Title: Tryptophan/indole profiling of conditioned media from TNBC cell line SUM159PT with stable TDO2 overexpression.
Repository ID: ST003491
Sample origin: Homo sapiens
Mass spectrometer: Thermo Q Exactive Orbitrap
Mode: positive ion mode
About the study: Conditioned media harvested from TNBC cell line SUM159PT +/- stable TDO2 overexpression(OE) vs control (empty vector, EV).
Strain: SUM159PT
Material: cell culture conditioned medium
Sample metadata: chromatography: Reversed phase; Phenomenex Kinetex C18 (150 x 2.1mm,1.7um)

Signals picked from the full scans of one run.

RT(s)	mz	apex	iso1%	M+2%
107	237.148	4.9e4	-	-
107	133.101	4.7e4	-	-
107	89.008	4.6e4	-	-
107	217.179	4.4e4	-	-
107	241.143	4.4e4	-	-
107	155.990	4.4e4	-	-
107	225.148	4.2e4	-	-
107	185.983	4.1e4	-	-
107	255.158	4.0e4	-	-
107	223.180	4.0e4	-	-
107	165.983	4.0e4	-	-
107	179.107	3.8e4	-	-
107	91.009	3.7e4	-	-
107	159.986	3.6e4	-	-
107	199.180	3.5e4	-	-
107	207.138	3.2e4	-	-
107	283.115	2.8e4	-	-
107	231.159	2.7e4	-	-
107	92.037	2.7e4	-	-
107	341.157	2.5e4	-	-
107	282.910	2.5e4	-	-
107	149.988	2.5e4	-	-
108	83.058	4.5e5	-	-
108	196.017	2.9e5	-	-
108	81.070	2.6e5	-	-
108	200.070	2.0e5	-	-
108	135.117	1.3e5	-	-
108	271.152	1.2e5	-	-
108	116.107	1.2e5	-	-
108	95.085	9.1e4	-	-
108	189.112	9.1e4	-	-
108	206.081	8.8e4	-	-
108	125.096	8.5e4	-	-
108	186.221	7.7e4	-	-
108	133.033	7.4e4	-	-
108	201.112	6.2e4	-	-
108	687.253	5.0e4	-	-
108	249.169	4.9e4	-	-
108	329.157	4.8e4	-	-
108	170.154	4.1e4	-	-
108	132.056	4.1e4	-	-
108	258.170	3.8e4	-	-
108	149.096	3.7e4	-	-
108	283.263	3.5e4	-	-
108	158.154	3.1e4	-	-
108	144.065	2.9e4	-	-
108	140.951	2.9e4	-	-
108	91.028	2.6e4	-	-
108	365.232	3.1e5	25	-
108	241.104	1.1e5	-	-
108	118.028	3.4e4	-	-
108	110.522	3.4e5	-	-
108	198.149	3.3e5	-	-
108	216.159	2.3e5	-	-
108	238.141	1.7e5	-	-
108	81.045	1.6e5	-	-
108	269.136	1.4e5	-	-
108	113.059	1.2e5	-	-
108	83.068	7.3e4	-	-
108	83.070	6.4e4	-	-
108	223.094	4.8e4	-	-
108	170.469	4.7e4	-	-
108	267.042	4.4e4	-	-
108	269.042	3.6e4	-	-
108	241.179	3.4e4	-	-
108	112.023	3.0e4	-	-
108	324.253	2.7e4	-	-
108	125.529	2.3e4	-	-
109	114.073	5.7e5	-	-
109	285.130	2.3e5	-	-
109	263.148	2.2e5	-	-
109	280.175	2.0e5	-	-
109	120.044	1.9e5	-	-
109	339.141	1.4e5	-	-
109	138.055	1.3e5	-	-
109	334.185	1.2e5	-	-
109	153.055	7.6e4	-	-
109	227.164	7.5e4	-	-
109	110.518	5.7e4	-	-
109	209.153	4.7e4	-	-
109	303.058	4.5e4	-	-
109	362.217	4.3e4	-	-
109	197.117	4.1e4	-	-
109	271.237	4.0e4	-	-
109	209.116	3.7e4	-	-
109	175.034	3.5e4	-	-
109	145.985	2.9e4	-	-
109	391.284	2.3e4	-	-
109	223.133	2.1e4	-	-
109	207.017	2.3e5	9	42
109	199.169	1.3e5	-	-
109	219.138	1.3e5	-	-
109	202.216	1.3e5	-	-
109	267.156	6.7e4	-	-
109	224.011	5.5e4	-	-
109	228.007	5.5e4	-	-
109	228.159	5.0e4	-	-
109	288.180	4.2e4	-	-
109	293.135	3.9e4	-	-
109	239.163	3.8e4	-	-
109	192.175	3.2e4	-	-
109	142.984	3.2e4	-	-
109	219.976	2.4e4	-	-
109	134.071	3.8e5	-	-
109	229.142	1.3e5	-	-
109	215.983	1.0e5	-	-
109	151.112	7.3e4	-	-
109	136.076	5.6e4	-	-
109	213.983	5.5e4	-	-
109	253.142	5.5e4	-	-
109	302.195	3.3e4	-	-
109	279.120	2.8e4	-	-
109	182.022	2.6e4	-	-
109	313.163	2.6e4	-	-
109	345.188	2.6e4	-	-
109	221.153	2.4e4	-	-
109	367.209	2.4e4	-	-
110	309.226	4.6e5	15	-
110	331.208	3.3e5	-	-
110	146.980	2.7e5	-	-
110	132.035	2.2e5	-	-
110	74.096	1.4e5	-	-
110	326.253	1.2e5	-	-
110	133.530	1.1e5	-	-
110	186.149	1.0e5	-	-
110	128.107	9.1e4	-	-
110	235.132	8.3e4	-	-
110	383.167	6.8e4	-	-
110	343.174	5.7e4	-	-
110	139.112	5.6e4	-	-
110	244.227	5.6e4	-	-
110	187.133	5.4e4	-	-
110	195.138	4.9e4	-	-
110	387.200	4.2e4	-	-
110	378.212	4.1e4	-	-
110	121.101	4.0e4	-	-
110	179.070	3.9e4	-	-
110	297.131	3.7e4	-	-
110	112.023	3.1e4	-	-
110	354.284	3.0e4	-	-
110	88.112	2.6e4	-	-
110	315.264	1.2e5	-	-
110	217.107	1.1e5	-	-
110	133.033	6.7e4	-	-
110	107.070	4.3e5	-	-
110	142.123	1.7e5	-	-
110	89.060	1.5e5	-	-
110	239.088	1.3e5	-	-
110	130.533	7.3e4	-	-
110	151.056	3.4e4	-	-
110	104.070	1.9e4	-	-
111	212.164	3.6e5	12	-
111	230.175	2.6e5	11	-
111	252.157	1.4e5	-	-
111	146.060	1.3e5	-	-
111	180.159	1.2e5	-	-
111	95.060	9.1e4	-	-
111	257.135	8.6e4	-	-
111	235.154	4.5e4	-	-
111	349.258	4.5e4	-	-
111	177.127	4.4e4	-	-
111	184.169	3.3e4	-	-
111	381.175	2.6e4	-	-
111	353.156	2.6e4	-	-
111	207.159	1.2e5	-	-
111	211.169	1.0e5	-	-
111	186.221	9.2e4	-	-
111	242.175	7.4e4	-	-
111	226.216	5.3e4	-	-
111	217.979	5.2e4	-	-
111	251.162	5.2e4	-	-
111	303.120	5.1e4	-	-
111	436.254	4.3e4	-	-
111	261.016	3.8e4	-	-
111	132.032	3.7e4	-	-
111	193.159	3.6e4	-	-
111	286.164	3.3e4	-	-
111	205.017	2.7e4	-	-
111	243.159	2.7e4	-	-
111	282.910	2.6e4	-	-
111	297.242	2.5e4	-	-
111	397.183	2.4e4	-	-
111	343.266	2.3e4	-	-
111	283.190	2.1e4	-	-
111	357.245	1.6e4	-	-
112	153.127	8.8e4	-	-
112	292.124	6.6e4	-	-
112	228.120	5.6e4	-	-
112	441.209	4.9e4	-	-
112	299.183	2.7e4	-	-
112	141.127	2.6e4	-	-
112	253.179	2.4e4	-	-
112	184.073	2.3e4	-	-
112	269.174	1.8e4	-	-
112	98.984	4.8e5	-	-
112	149.060	4.5e5	-	-
112	155.047	3.1e5	-	-
112	140.011	3.0e5	-	-
112	105.042	1.9e5	-	-
112	205.060	1.7e5	-	-
